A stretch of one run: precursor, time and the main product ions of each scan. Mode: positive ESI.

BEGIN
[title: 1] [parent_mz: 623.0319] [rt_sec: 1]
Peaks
289.9247|4.7,331.9391|7.9
351.9470|7.5,393.9604|15.5
413.9677|10.8,415.9628|11.5
455.9810|15.2,457.9771|5.1
475.9874|18.4,477.9833|34.6
540.0024|81.2,541.0050|9.3
558.0140|30.8,623.0320|100.0
END

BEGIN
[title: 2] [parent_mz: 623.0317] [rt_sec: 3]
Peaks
289.9240|7.0,331.9401|8.3
351.9475|7.4,393.9610|19.1
413.9670|13.4,415.9630|13.1
455.9807|16.4,457.9769|5.0
475.9873|20.8,477.9830|32.7
540.0030|87.1,541.0062|11.0
558.0133|32.5,623.0320|100.0
END

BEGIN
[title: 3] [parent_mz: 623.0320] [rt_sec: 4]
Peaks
289.9257|4.6,331.9393|9.9
351.9472|7.7,393.9611|16.7
413.9685|13.4,415.9633|11.0
455.9798|17.3,475.9875|18.9
477.9836|30.3,478.9812|4.8
540.0034|85.5,541.0057|9.7
558.0146|32.9,623.0325|100.0
END

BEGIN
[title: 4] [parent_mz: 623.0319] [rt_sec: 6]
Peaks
289.9250|5.7,331.9385|9.9
351.9470|6.0,393.9602|17.1
413.9674|11.0,415.9626|11.1
455.9806|14.3,457.9785|5.2
475.9872|17.2,477.9840|34.9
540.0031|86.1,541.0064|9.2
558.0129|30.6,623.0325|100.0
END

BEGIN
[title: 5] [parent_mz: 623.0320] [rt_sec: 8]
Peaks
289.9244|4.5,331.9373|7.2
351.9464|7.4,393.9607|15.6
413.9671|9.6,415.9619|11.5
455.9801|14.8,457.9777|5.4
475.9875|19.4,477.9842|31.4
540.0023|81.6,541.0067|8.7
558.0133|31.1,623.0317|100.0
END

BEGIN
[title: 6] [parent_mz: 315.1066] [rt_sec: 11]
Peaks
76.9885|2.4,98.9317|10.1
104.9895|31.2,105.9946|2.9
116.9423|5.1,134.9579|6.6
149.0242|100.0,150.0274|13.6
152.9704|2.9,176.9835|2.4
194.9766|2.8,212.9872|4.8
256.9458|2.8,292.9670|5.0
END

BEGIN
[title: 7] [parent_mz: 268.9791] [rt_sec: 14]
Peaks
104.9489|100.0,110.0283|6.2
125.0323|3.8,141.0294|2.1
148.0518|2.0,153.0314|11.5
186.9662|11.2,195.0487|8.5
211.0813|4.7
END

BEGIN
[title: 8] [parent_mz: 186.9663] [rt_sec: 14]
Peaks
84.0327|26.5,84.9918|17.9
85.0380|3.6,102.9642|5.9
104.9487|100.0,109.0340|3.5
113.9992|6.5,118.9772|4.2
120.9740|7.2,136.9923|3.4
138.9910|3.4,139.0493|3.4
141.0671|4.5,169.0652|13.9
END

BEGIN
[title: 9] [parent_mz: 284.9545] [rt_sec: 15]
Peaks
70.0123|10.6,83.9968|21.9
110.0290|14.2,115.0456|12.7
116.0308|11.9,138.0544|10.0
139.0129|20.2,181.0674|100.0
182.0701|14.4,209.0659|94.4
221.0795|13.8,226.0944|10.5
227.0794|14.8,251.0939|10.9
END

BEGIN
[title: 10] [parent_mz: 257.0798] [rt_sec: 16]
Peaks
83.9961|20.0,84.0319|69.5
98.9293|19.1,125.0318|20.1
129.0634|32.8,130.0471|29.9
140.0324|14.1,155.0474|100.0
176.0350|63.4,181.0655|22.2
195.0819|12.3,199.0815|24.2
214.1042|15.4,257.0796|84.5
END

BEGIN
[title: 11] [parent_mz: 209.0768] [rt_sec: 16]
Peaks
80.9954|11.2,82.0039|16.4
83.0122|7.8,92.9988|7.2
95.0148|9.1,109.0337|6.3
110.0289|100.0,111.0315|5.4
125.0317|6.2,136.0491|37.6
166.0287|7.1,181.0784|13.1
192.0490|6.9,209.0773|12.8
END

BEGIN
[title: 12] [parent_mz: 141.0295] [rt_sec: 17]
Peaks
67.9979|4.1,80.9957|100.0
82.0041|59.7,83.0111|16.5
84.0333|3.0,95.0146|66.3
98.9308|6.5,107.0180|6.4
111.0129|8.7,112.0168|2.6
123.0154|14.6,124.0463|7.7
125.0316|5.8,141.0290|7.0
END

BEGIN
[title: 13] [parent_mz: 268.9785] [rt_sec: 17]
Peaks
104.9490|29.6,110.0286|100.0
111.0318|19.1,122.0321|7.6
125.0318|11.2,153.0310|40.1
156.0435|26.1,162.0704|10.6
166.0287|12.1,176.0510|17.8
195.0489|30.3,211.0820|47.3
212.0823|8.1,221.0783|11.7
END

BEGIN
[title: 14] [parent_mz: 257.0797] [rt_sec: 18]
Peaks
83.9962|13.1,84.0321|60.9
98.0151|9.9,98.9302|16.7
110.0286|26.1,116.9449|9.3
125.0305|16.3,126.0273|12.3
129.0629|21.7,130.0480|8.2
147.0782|7.8,155.0472|26.7
199.0813|13.2,257.0801|100.0
END

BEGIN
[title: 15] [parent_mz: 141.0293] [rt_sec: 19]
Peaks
67.9937|3.5,80.9951|100.0
82.0034|41.7,83.0120|11.3
92.9975|4.4,95.0145|50.0
96.0156|3.8,98.9292|10.5
104.0146|3.6,107.0209|3.7
110.0285|5.4,111.0120|4.6
122.0282|4.1,123.0154|9.8
END

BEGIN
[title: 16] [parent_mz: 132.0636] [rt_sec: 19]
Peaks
69.0173|10.2,70.0143|4.4
73.0137|4.7,80.9939|4.2
82.0035|9.8,83.0134|10.2
84.0317|13.2,86.0480|100.0
92.9981|5.9,95.0156|3.2
96.0174|2.7,108.0122|3.3
110.0286|21.3,122.0300|4.5
END

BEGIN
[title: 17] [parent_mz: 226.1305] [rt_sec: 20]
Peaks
70.0128|11.2,84.0325|10.3
98.0150|4.9,112.0338|4.9
125.0313|100.0,126.0354|7.0
136.0748|4.6,141.0654|4.9
153.0320|7.4,154.0393|59.4
181.1038|18.6,209.1022|90.4
210.1057|9.1,226.1309|7.0
END

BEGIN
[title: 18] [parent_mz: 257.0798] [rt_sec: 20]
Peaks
84.0321|100.0,98.9303|38.1
110.0284|54.7,116.9434|28.5
125.0327|28.3,126.0269|81.2
129.0639|26.4,130.0485|30.7
150.9339|30.9,155.0485|73.8
168.0881|24.0,196.0872|44.0
199.0809|25.7,257.0797|52.4
END

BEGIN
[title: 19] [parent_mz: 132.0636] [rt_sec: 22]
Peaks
69.0181|7.7,80.9964|13.2
82.0046|11.4,83.0141|6.9
84.0320|23.1,86.0486|100.0
87.0524|9.6,93.0001|5.2
95.0143|16.0,96.0195|4.2
97.0187|4.7,110.0292|21.2
122.0335|8.9
END

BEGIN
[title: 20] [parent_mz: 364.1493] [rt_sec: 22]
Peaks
70.0131|26.9,83.9959|13.9
110.0288|97.6,156.0428|100.0
166.0298|11.4,176.0514|10.6
179.0489|10.4,181.0675|87.8
191.0527|11.5,209.0663|17.5
221.0789|19.8,234.0616|11.4
235.0961|72.9,364.1498|32.7
END

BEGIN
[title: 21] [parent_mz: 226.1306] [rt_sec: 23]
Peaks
70.0130|15.2,84.0324|16.4
99.0468|6.4,112.0340|11.7
125.0316|100.0,127.0472|10.4
138.0906|6.7,153.0315|8.2
154.0393|57.4,181.1039|17.8
209.1021|89.1,210.1053|8.4
211.1181|10.7,226.1308|6.5
END

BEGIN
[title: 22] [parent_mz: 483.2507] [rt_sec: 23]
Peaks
83.9963|4.3,84.0325|14.0
116.0297|4.7,129.0271|10.4
129.0634|100.0,130.0665|8.5
195.0483|5.0,212.0771|5.6
235.0950|7.0,240.0751|5.8
240.1117|27.7,244.1432|10.0
351.1535|6.5,483.2506|22.9
END

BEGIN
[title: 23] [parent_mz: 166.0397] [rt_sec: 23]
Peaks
80.9964|2.7,93.9945|9.4
106.9809|4.8,109.9923|25.7
121.0101|2.8,123.0266|4.5
124.0110|22.5,128.0062|10.5
134.9917|10.3,148.0045|6.6
149.0106|100.0,150.0136|6.2
153.0059|7.1,166.0404|31.9
END

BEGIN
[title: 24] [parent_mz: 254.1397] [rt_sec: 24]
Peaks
70.0131|4.5,84.0321|2.1
98.0149|10.9,110.0287|4.8
122.0561|3.0,125.0314|23.2
154.0393|2.3,166.1015|3.1
167.0858|38.4,168.0896|3.4
194.1005|11.2,195.0846|100.0
196.0876|9.0,254.1398|10.8
END

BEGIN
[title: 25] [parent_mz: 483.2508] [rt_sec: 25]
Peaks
83.9957|5.1,84.0322|12.4
129.0271|10.8,129.0634|100.0
130.0662|7.8,195.0475|5.1
212.0773|5.4,235.0954|19.4
240.0749|5.8,240.1115|30.0
241.1147|5.0,244.1434|10.1
351.1540|6.6,483.2511|22.3
END

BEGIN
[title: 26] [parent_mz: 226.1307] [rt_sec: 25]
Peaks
70.0131|14.7,84.0321|14.3
99.0469|6.9,112.0333|9.4
125.0315|100.0,127.0474|10.3
138.0909|8.1,138.9952|10.4
153.0309|8.2,154.0392|50.0
181.0669|12.1,181.1037|13.9
209.1022|78.0,211.1176|11.2
END

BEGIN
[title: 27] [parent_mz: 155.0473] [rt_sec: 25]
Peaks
70.0128|82.7,71.0169|7.4
72.8852|13.3,82.0161|48.4
83.0237|7.3,84.9914|16.6
90.9009|15.4,98.0154|8.5
99.0467|9.2,124.0247|18.4
125.0307|8.5,127.0477|39.8
132.9202|11.0,155.0477|100.0
END

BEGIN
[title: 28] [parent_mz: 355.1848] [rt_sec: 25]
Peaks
70.0130|3.3,83.9961|3.1
84.0323|21.6,116.0293|21.3
129.0635|100.0,130.0483|5.7
130.0666|6.7,139.0497|3.7
147.0773|3.8,183.0833|9.0
195.0847|6.7,222.1000|5.3
240.1117|19.8,355.1860|4.1
END

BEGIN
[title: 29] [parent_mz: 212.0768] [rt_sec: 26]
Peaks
70.0133|8.9,84.9904|2.7
99.0467|8.9,109.0328|2.1
110.0292|2.3,125.0315|100.0
126.0344|3.5,127.0471|11.2
134.0224|2.2,152.0357|2.8
153.0321|9.3,155.0474|3.1
195.0489|18.9,197.0620|2.2
END

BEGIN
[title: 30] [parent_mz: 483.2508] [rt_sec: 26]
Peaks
84.0325|14.5,129.0269|10.6
129.0636|100.0,130.0667|9.3
195.0484|5.7,212.0774|5.6
235.0957|41.1,236.0986|8.4
240.0760|5.9,240.1118|30.4
244.1435|9.4,251.1286|12.1
351.1531|8.1,483.2508|18.9
END

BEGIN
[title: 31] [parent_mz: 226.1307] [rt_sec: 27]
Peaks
70.0131|20.8,83.9959|9.5
84.0322|16.3,112.0333|8.8
125.0316|100.0,127.0475|9.6
138.9957|12.9,153.0316|7.2
154.0393|55.7,181.0672|27.8
181.1031|13.4,209.1024|79.6
210.1048|7.6,211.1178|9.2
END

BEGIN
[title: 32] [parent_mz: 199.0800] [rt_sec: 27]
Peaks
70.0131|64.9,97.0318|8.1
98.0157|7.1,98.9304|29.0
110.0281|7.4,116.9442|21.2
125.0322|23.3,132.9203|13.4
134.9587|13.8,150.9339|16.4
153.0679|100.0,154.0702|8.0
181.0677|17.1,199.0795|6.0
END

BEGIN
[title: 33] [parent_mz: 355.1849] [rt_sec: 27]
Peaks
70.0134|5.0,84.0323|18.7
116.0294|22.1,129.0634|100.0
130.0484|6.3,130.0658|5.6
147.0779|4.5,183.0828|6.8
195.0849|8.5,222.0983|6.1
240.1117|20.8,271.0401|4.2
289.0520|4.3,355.1849|4.3
END

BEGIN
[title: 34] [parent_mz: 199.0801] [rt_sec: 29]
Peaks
70.0129|76.2,72.8853|8.1
97.0307|9.5,98.9307|50.5
110.0288|8.6,116.9446|30.3
125.0320|21.1,132.9208|23.1
134.9579|14.7,135.0556|10.2
150.9349|33.2,152.9718|7.7
153.0677|100.0,181.0663|20.3
END

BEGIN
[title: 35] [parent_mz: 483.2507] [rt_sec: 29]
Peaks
84.0322|11.2,116.0291|8.8
129.0270|10.2,129.0637|100.0
130.0665|8.1,195.0845|5.5
227.0779|6.9,235.0955|27.9
236.0985|9.3,240.1117|30.5
244.1427|9.1,351.1534|10.2
369.1659|10.6,483.2502|18.3
END

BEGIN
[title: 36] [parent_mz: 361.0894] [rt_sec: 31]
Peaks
84.0323|2.7,96.9830|48.6
110.0288|4.8,120.0400|5.5
136.0245|100.0,137.0253|5.0
166.0541|2.5,181.0676|10.6
199.0824|3.1,202.0808|2.5
221.0806|4.2,250.0728|5.2
253.0062|4.0,317.0095|8.9
END

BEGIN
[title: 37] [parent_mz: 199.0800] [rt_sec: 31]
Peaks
70.0125|41.7,98.9303|62.3
107.0166|26.1,108.0259|28.7
109.0329|57.4,116.9448|28.7
121.0355|81.7,125.0310|47.8
132.9206|37.0,133.0378|65.4
135.0539|100.0,150.9331|38.4
153.0670|60.1,163.0541|48.8
END

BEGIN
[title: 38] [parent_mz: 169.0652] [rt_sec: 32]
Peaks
70.0131|100.0,71.9930|32.7
96.0352|27.7,98.0148|52.7
103.0104|10.0,104.0139|19.8
113.0670|6.8,121.0434|33.4
124.0357|11.3,141.0645|14.7
152.0357|9.7,154.0394|9.2
167.0506|8.8,169.0655|85.1
END

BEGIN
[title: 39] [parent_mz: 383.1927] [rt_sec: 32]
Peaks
70.0137|9.5,83.9960|9.1
110.0292|7.6,112.0446|18.3
115.0449|13.3,116.0294|49.9
181.0678|33.9,209.0658|34.0
240.1219|29.0,251.0943|10.8
255.1231|8.0,268.1200|49.2
286.1331|26.8,383.1936|100.0
END

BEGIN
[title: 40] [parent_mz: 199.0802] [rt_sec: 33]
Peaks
70.0132|46.5,98.9302|83.7
108.0252|43.7,109.0330|67.0
116.9454|46.2,121.0358|94.5
125.0317|33.7,132.9191|43.7
133.0383|76.1,134.9599|39.4
135.0532|100.0,150.9331|54.5
153.0688|75.2,163.0537|54.0
END

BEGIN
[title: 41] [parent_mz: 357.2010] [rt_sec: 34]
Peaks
84.0325|26.0,84.9917|8.7
112.9927|7.3,113.0653|15.5
129.0633|40.7,130.0476|28.6
136.0247|7.3,141.0656|100.0
142.0688|6.5,147.0773|18.9
169.0653|33.1,211.0818|70.9
212.0852|7.0,357.2017|24.0
END

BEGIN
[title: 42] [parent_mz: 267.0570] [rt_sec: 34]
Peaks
70.0123|14.6,84.0322|24.9
98.9302|29.5,107.0051|16.7
110.0293|100.0,116.0293|13.2
116.9447|19.2,122.0303|15.0
134.9584|13.4,135.0178|11.0
136.0375|25.5,176.0517|9.8
178.0669|15.4,267.0578|10.1
END

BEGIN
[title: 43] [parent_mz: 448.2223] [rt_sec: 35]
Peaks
116.0296|18.7,150.0564|16.1
170.0497|30.2,181.0677|18.8
188.0625|17.5,198.0845|24.6
216.0977|100.0,221.1037|49.5
234.1102|22.8,249.1018|30.6
265.0986|15.8,269.1299|43.9
279.1151|15.6,364.1749|28.2
END

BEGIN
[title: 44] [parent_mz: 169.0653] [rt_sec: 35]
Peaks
70.0128|100.0,71.9932|28.9
96.0354|23.8,98.0152|46.8
104.0140|15.9,109.9924|6.9
121.0424|25.3,123.0529|8.5
124.0353|9.6,141.0661|17.9
150.0210|8.6,152.0363|9.8
154.0392|8.6,169.0652|62.8
END

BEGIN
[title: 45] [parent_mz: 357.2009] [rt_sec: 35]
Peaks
84.0322|24.4,84.9913|7.6
112.9931|3.6,113.0654|12.5
129.0636|31.7,130.0476|24.0
136.0244|4.0,141.0657|100.0
142.0693|7.3,147.0776|18.5
169.0653|25.6,211.0818|60.9
212.0843|7.1,357.2009|23.8
END

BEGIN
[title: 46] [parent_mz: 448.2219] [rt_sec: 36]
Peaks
116.0290|17.7,150.0563|17.8
170.0494|35.4,188.0630|21.2
198.0850|27.5,216.0979|100.0
221.1038|63.8,234.1108|24.5
249.1023|41.6,251.1184|19.9
265.0984|22.5,269.1296|55.8
287.1438|19.5,364.1743|31.5
END

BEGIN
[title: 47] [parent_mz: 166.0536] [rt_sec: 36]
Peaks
70.0123|20.0,91.0066|11.2
93.0235|8.7,96.0363|10.1
103.0101|70.4,104.0105|10.0
109.9946|11.1,118.0250|15.8
119.0330|10.6,120.0394|100.0
123.0525|18.8,130.0264|9.1
149.0120|10.8,151.0128|10.4
END

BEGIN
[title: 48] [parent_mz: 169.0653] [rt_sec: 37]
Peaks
70.0130|100.0,71.9924|32.1
84.0309|8.7,94.0188|8.8
96.0348|27.2,98.0148|55.2
109.0344|16.0,122.0432|8.7
124.0358|8.4,134.0211|9.3
141.0654|16.7,151.0513|13.3
154.0412|11.4,169.0654|69.1
END

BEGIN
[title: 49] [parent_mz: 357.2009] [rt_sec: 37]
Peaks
84.0325|33.5,86.0486|7.1
113.0657|16.0,126.0517|10.0
129.0637|41.8,130.0480|32.3
141.0658|100.0,142.0686|10.7
147.0771|19.7,154.0514|8.2
169.0653|24.8,211.0814|73.4
212.0843|8.5,357.2017|27.7
END

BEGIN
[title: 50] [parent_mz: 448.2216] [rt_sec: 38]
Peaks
116.0291|24.1,150.0562|25.6
170.0493|35.6,188.0633|47.7
198.0847|22.5,216.0974|100.0
221.1031|72.5,234.1099|20.0
249.1010|37.1,251.1187|18.9
269.1293|79.5,287.1413|24.9
297.1277|23.6,364.1742|27.2
END

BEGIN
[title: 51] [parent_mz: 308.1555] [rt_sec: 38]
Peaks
70.0129|3.7,84.0319|2.5
98.0150|9.2,110.0280|3.1
122.0561|3.3,125.0314|19.5
126.0512|2.5,136.0250|3.1
166.0657|4.3,167.0855|34.2
168.0897|3.5,195.0849|100.0
196.0876|10.2,308.1555|24.3
END

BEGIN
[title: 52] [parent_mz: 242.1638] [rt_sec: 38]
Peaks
84.0324|35.6,84.9917|17.2
86.0484|21.9,105.0256|19.2
112.0335|26.0,112.9925|18.3
113.0654|59.4,125.0315|18.6
141.0656|100.0,152.1090|42.6
170.0733|15.8,181.0673|45.2
197.1369|51.1,225.1353|93.2
END

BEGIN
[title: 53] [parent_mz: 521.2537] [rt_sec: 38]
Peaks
86.0493|11.6,101.0270|9.7
105.0237|12.7,173.0963|100.0
181.0319|8.9,199.0423|8.8
201.0960|33.7,216.0723|58.5
217.0563|16.9,227.0902|13.1
242.1622|15.0,279.1188|11.4
303.1131|11.9,304.0956|16.0
END

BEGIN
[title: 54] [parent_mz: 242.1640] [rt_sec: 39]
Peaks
84.0322|41.7,84.9921|20.0
86.0486|28.6,105.0262|35.5
112.0336|23.5,112.9923|27.8
113.0657|69.3,125.0314|20.7
141.0660|100.0,152.1088|55.4
170.0730|20.9,181.0669|44.9
197.1367|47.9,225.1360|97.0
END

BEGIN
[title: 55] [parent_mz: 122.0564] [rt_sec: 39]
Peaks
76.9883|10.9,79.0046|42.0
80.0081|3.3,80.9839|3.6
95.0032|8.2,103.0102|69.7
104.0150|8.0,105.0010|26.0
105.0263|100.0,106.0304|8.2
END

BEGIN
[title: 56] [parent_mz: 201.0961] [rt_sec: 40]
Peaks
79.0045|3.7,86.0488|18.3
98.9305|10.2,103.0103|5.3
105.0264|100.0,106.0297|10.3
116.9447|6.8,122.0562|9.1
126.0527|2.5,128.0687|3.5
134.9590|4.6,152.9728|2.9
153.0675|3.4,173.0967|2.9
END

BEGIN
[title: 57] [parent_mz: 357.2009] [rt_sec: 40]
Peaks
84.0325|21.5,84.9914|7.7
113.0657|11.1,129.0636|28.9
130.0477|23.9,141.0657|100.0
147.0777|14.6,169.0655|26.3
211.0818|59.2,275.0722|16.3
293.0841|18.2,303.0467|7.2
317.0870|9.1,357.2006|24.6
END

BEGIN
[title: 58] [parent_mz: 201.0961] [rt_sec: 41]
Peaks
79.0049|3.2,86.0486|23.2
98.9304|10.6,103.0097|7.6
105.0018|2.6,105.0264|100.0
106.0301|10.8,114.0500|2.6
116.9452|6.4,122.0561|8.6
126.0527|3.6,128.0685|7.1
134.9597|3.1,153.0673|3.7
END

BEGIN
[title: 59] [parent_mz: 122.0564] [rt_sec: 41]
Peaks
76.9884|15.5,79.0048|44.5
80.0086|6.3,80.9844|4.4
95.0030|10.8,102.0010|2.6
103.0103|65.4,104.0147|10.9
105.0014|28.6,105.0264|100.0
106.0040|2.2,106.0298|8.8
END

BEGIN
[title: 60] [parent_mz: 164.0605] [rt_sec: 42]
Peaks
93.9980|2.1,108.0006|4.6
118.9950|9.8,120.0027|5.6
121.0104|15.4,122.0184|11.7
123.0268|9.4,124.0310|2.3
137.0451|5.2,148.0261|7.0
149.0342|10.5,151.9986|24.5
162.0443|8.8,164.0607|100.0
END

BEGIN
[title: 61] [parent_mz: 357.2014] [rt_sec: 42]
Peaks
84.0326|43.7,112.9929|15.9
113.0652|22.2,129.0637|39.0
130.0473|26.2,141.0657|100.0
147.0769|23.8,169.0656|43.9
211.0815|82.6,275.0741|23.7
293.0848|20.5,303.0464|21.3
317.0867|18.5,357.2014|25.2
END

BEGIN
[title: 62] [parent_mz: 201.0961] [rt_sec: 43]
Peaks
79.0051|5.1,86.0490|14.3
98.9303|13.1,103.0103|5.6
105.0263|100.0,106.0300|8.5
114.0005|2.1,116.9447|6.9
122.0562|8.3,126.0529|2.0
128.0687|3.5,134.9581|5.9
152.9716|2.2
END

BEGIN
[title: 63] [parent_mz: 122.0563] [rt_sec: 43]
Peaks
76.9888|12.4,79.0044|40.3
80.0069|3.3,80.9844|3.6
95.0037|12.0,103.0100|64.4
104.0147|7.5,105.0008|23.0
105.0263|100.0,106.0038|2.7
106.0304|9.9
END

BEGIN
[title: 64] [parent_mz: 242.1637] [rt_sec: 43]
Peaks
84.0318|32.8,86.0489|26.1
105.0265|62.5,110.0283|21.1
112.0338|26.1,112.9933|15.7
113.0654|70.5,122.0558|19.3
141.0660|100.0,152.1089|42.9
170.0754|12.4,197.1372|46.5
225.1349|96.6,242.1628|12.1
END

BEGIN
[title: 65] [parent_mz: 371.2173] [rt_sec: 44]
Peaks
83.9959|19.6,84.0326|47.9
86.0484|36.3,110.0283|7.5
116.0295|5.1,129.0268|41.2
129.0635|41.6,130.0478|77.6
147.0773|62.8,169.1025|6.2
197.1006|100.0,198.1054|10.9
260.1765|8.0,371.2178|63.2
END

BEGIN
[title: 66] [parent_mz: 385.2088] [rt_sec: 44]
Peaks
112.0448|9.1,112.9927|14.6
115.0450|7.5,116.0288|15.5
130.0589|6.1,141.0657|42.1
158.0591|35.6,169.0655|48.3
175.0886|29.5,211.0817|100.0
212.0849|11.5,284.0733|7.0
302.0854|18.6,385.2092|89.5
END

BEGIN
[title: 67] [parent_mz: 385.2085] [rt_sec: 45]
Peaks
112.0448|7.7,112.9927|11.5
113.0653|6.8,115.0450|8.0
116.0286|11.7,141.0655|39.4
158.0587|35.2,169.0652|45.9
175.0878|31.8,211.0815|100.0
212.0854|9.9,284.0739|7.0
302.0853|22.5,385.2088|83.3
END

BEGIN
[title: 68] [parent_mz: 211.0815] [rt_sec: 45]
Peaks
70.0119|6.5,84.0328|11.6
84.9918|60.1,86.0487|43.2
96.0363|32.1,98.0012|12.5
112.9921|12.8,113.0658|86.9
114.0704|4.3,124.0377|4.5
141.0656|100.0,142.0651|6.2
149.0732|4.7,165.0152|6.0
END

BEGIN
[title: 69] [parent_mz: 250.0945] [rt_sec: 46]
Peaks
80.9951|4.6,82.0025|9.9
83.0108|5.9,86.0490|5.1
92.9976|5.0,95.0138|5.7
110.0287|100.0,111.0300|5.8
136.0257|4.3,138.0275|4.1
166.0279|5.6,178.1035|31.3
223.1303|9.4,234.0998|4.9
END

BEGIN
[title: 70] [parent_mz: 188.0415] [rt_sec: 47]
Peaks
91.0078|20.4,115.0129|39.1
116.0189|7.4,117.0177|18.9
118.0241|100.0,119.0268|5.6
142.0290|29.4,143.0366|78.1
144.0435|30.6,145.0442|2.8
146.0245|31.0,147.0288|3.1
155.0265|3.7,170.0284|10.2
END

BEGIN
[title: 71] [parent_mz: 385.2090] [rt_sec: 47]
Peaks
112.0450|8.3,112.9924|11.3
113.0655|8.1,115.0452|5.4
116.0290|14.1,141.0657|39.2
158.0586|35.3,169.0654|47.1
175.0880|28.9,211.0815|100.0
212.0852|13.2,284.0747|8.3
302.0847|19.8,385.2088|90.8
END

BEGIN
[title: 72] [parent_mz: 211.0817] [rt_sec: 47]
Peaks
84.0331|10.0,84.9918|50.9
86.0488|28.7,96.0148|4.6
96.0354|20.0,98.0061|5.1
112.9919|5.9,113.0651|90.5
124.0380|6.6,141.0658|100.0
142.0678|5.8,148.9379|5.0
150.9314|4.8,165.0151|11.0
END

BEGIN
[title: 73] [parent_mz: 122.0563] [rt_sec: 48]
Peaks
76.9879|20.5,79.0049|42.6
80.0080|4.3,80.9850|6.1
95.0043|7.8,102.0018|2.2
103.0098|71.4,104.0143|5.8
105.0010|24.6,105.0258|100.0
106.0061|2.5,106.0295|10.0
END

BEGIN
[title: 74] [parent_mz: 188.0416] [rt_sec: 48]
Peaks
91.0072|25.4,115.0125|43.2
116.0174|8.7,117.0180|16.3
118.0242|100.0,119.0275|9.3
140.0127|2.2,142.0283|27.8
143.0368|90.3,144.0442|29.6
145.0491|2.7,146.0245|34.8
155.0260|4.1,170.0281|9.4
END

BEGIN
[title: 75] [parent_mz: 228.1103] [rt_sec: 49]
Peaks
72.9884|2.1,83.9962|2.4
84.0326|3.3,84.9911|24.9
86.0487|10.6,96.0346|8.4
112.9926|8.1,113.0655|60.3
114.0686|3.7,124.0382|2.7
141.0655|100.0,142.0690|6.9
169.0654|11.7,211.0819|11.6
END

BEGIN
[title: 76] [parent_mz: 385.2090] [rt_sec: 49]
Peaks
112.0442|8.1,112.9929|13.1
113.0648|5.8,115.0451|5.9
116.0294|15.7,141.0657|40.1
158.0587|36.0,169.0654|51.3
175.0880|33.7,211.0818|100.0
212.0863|13.1,284.0737|7.4
302.0848|18.2,385.2092|89.1
END

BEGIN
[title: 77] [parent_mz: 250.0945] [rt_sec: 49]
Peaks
80.9948|4.6,82.0033|9.0
83.0112|6.6,84.0315|5.6
86.0477|4.9,92.9984|9.3
95.0148|6.0,110.0287|100.0
111.0316|9.0,136.0246|7.6
166.0297|6.7,178.1034|35.2
179.1061|5.3,223.1296|14.1
END

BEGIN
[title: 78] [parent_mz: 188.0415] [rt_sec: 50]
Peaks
91.0076|22.9,115.0129|42.8
116.0208|7.9,117.0174|23.0
118.0243|100.0,119.0286|10.1
128.0163|3.3,142.0294|31.6
143.0367|99.5,144.0442|33.0
146.0246|31.0,147.0294|3.1
155.0251|5.3,170.0288|11.1
END

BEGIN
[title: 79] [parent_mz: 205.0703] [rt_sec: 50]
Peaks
91.0074|7.9,115.0126|21.1
117.0173|13.2,118.0240|100.0
119.0273|7.0,130.0266|17.7
132.0426|26.9,142.0288|25.4
143.0365|48.1,144.0447|43.3
146.0243|89.9,159.0579|16.9
170.0288|19.2,188.0415|12.9
END

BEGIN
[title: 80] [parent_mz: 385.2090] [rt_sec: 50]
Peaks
112.0447|9.2,112.9931|9.5
113.0662|8.1,115.0456|8.3
116.0301|13.6,141.0654|41.9
158.0590|30.4,169.0655|44.7
175.0884|30.6,211.0817|100.0
212.0858|13.1,302.0856|19.6
368.1813|6.6,385.2091|88.5
END

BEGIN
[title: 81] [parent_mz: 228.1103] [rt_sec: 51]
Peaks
72.0294|4.1,83.9960|19.2
84.0312|3.4,84.9917|22.5
86.0483|6.1,96.0354|9.0
112.9922|10.7,113.0658|46.9
125.0321|4.5,141.0656|100.0
142.0692|7.9,169.0656|11.6
183.0817|3.6,211.0819|18.0
END

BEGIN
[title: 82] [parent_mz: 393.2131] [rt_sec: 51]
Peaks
86.0486|11.1,164.0746|28.0
168.0704|7.6,194.0890|8.4
196.0700|7.6,196.1051|15.0
212.1022|28.3,230.1152|100.0
231.1191|13.0,309.1648|50.3
310.1689|9.7,339.1770|11.7
357.1908|27.8,375.2016|9.2
END

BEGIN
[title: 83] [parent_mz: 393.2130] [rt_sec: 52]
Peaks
86.0486|11.3,128.0681|7.5
164.0747|30.9,168.0704|7.4
194.0894|9.7,196.1047|17.9
212.1022|33.5,230.1149|100.0
231.1180|15.1,231.1458|9.3
309.1648|68.8,310.1675|10.1
339.1757|12.1,357.1894|27.5
END

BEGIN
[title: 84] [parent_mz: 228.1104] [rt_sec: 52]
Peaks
72.0295|5.7,83.9959|17.8
84.0320|3.6,84.9912|25.2
86.0486|8.7,96.0355|7.1
112.9927|10.1,113.0657|50.7
125.0304|3.2,138.0538|3.4
141.0657|100.0,142.0696|7.8
169.0648|10.8,211.0814|11.2
END

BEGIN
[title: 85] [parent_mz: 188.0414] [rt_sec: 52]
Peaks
91.0074|17.0,115.0119|34.3
116.0176|7.5,117.0155|14.2
118.0242|100.0,119.0270|4.6
130.0255|13.3,138.9811|6.1
142.0279|15.7,143.0370|73.5
144.0437|25.7,146.0250|33.5
155.0261|7.4,170.0280|11.1
END

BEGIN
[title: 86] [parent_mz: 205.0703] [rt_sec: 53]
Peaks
91.0077|12.2,115.0126|18.3
117.0192|10.6,118.0241|96.2
130.0271|19.6,132.0421|32.0
142.0288|25.4,143.0367|49.4
144.0445|55.8,146.0242|100.0
147.0285|8.7,159.0590|16.1
170.0280|24.6,188.0418|15.4
END

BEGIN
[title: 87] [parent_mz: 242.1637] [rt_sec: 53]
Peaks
84.0323|36.1,84.9909|18.8
86.0491|19.6,98.9307|16.0
105.0265|18.5,110.0294|18.0
112.0344|22.3,112.9931|30.3
113.0653|68.4,141.0656|100.0
152.1095|43.1,170.0741|20.3
197.1367|52.4,225.1358|92.4
END

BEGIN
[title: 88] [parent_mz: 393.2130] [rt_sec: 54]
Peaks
86.0486|11.2,128.0676|8.0
164.0742|37.3,168.0702|8.5
194.0894|10.9,196.0687|8.2
196.1055|16.2,212.1020|30.0
230.1148|100.0,231.1174|14.3
309.1647|67.0,310.1686|11.7
339.1770|11.2,357.1904|24.0
END

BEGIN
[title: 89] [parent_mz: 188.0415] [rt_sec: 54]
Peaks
91.0073|13.3,115.0125|47.6
116.0163|14.1,117.0169|27.6
118.0243|100.0,119.0284|7.0
130.0265|33.4,142.0287|27.0
143.0363|80.8,144.0448|37.1
146.0250|27.9,155.0256|6.6
162.0220|16.0,170.0276|15.0
END

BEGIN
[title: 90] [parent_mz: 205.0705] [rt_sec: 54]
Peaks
115.0123|17.2,117.0191|13.2
118.0242|92.0,119.0268|10.4
130.0264|17.7,132.0428|34.1
142.0287|20.5,143.0364|53.1
144.0444|41.8,146.0243|100.0
147.0280|8.1,159.0587|18.8
170.0285|20.4,188.0416|14.0
END

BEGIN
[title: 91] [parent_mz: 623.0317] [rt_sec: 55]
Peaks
331.9395|7.2,351.9467|5.9
353.9416|4.3,393.9598|12.0
413.9655|10.6,415.9624|9.8
455.9796|13.1,457.9776|4.9
475.9888|17.1,477.9832|33.5
540.0028|77.5,541.0046|7.6
558.0143|27.7,623.0316|100.0
END

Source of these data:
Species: Photobacterium galatheae
Mass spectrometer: impact HD
Setting: growth temperature 30 C
Medium: DSMZ medium 535
Extract: methanol
Strain: DSM 100496
Dataset: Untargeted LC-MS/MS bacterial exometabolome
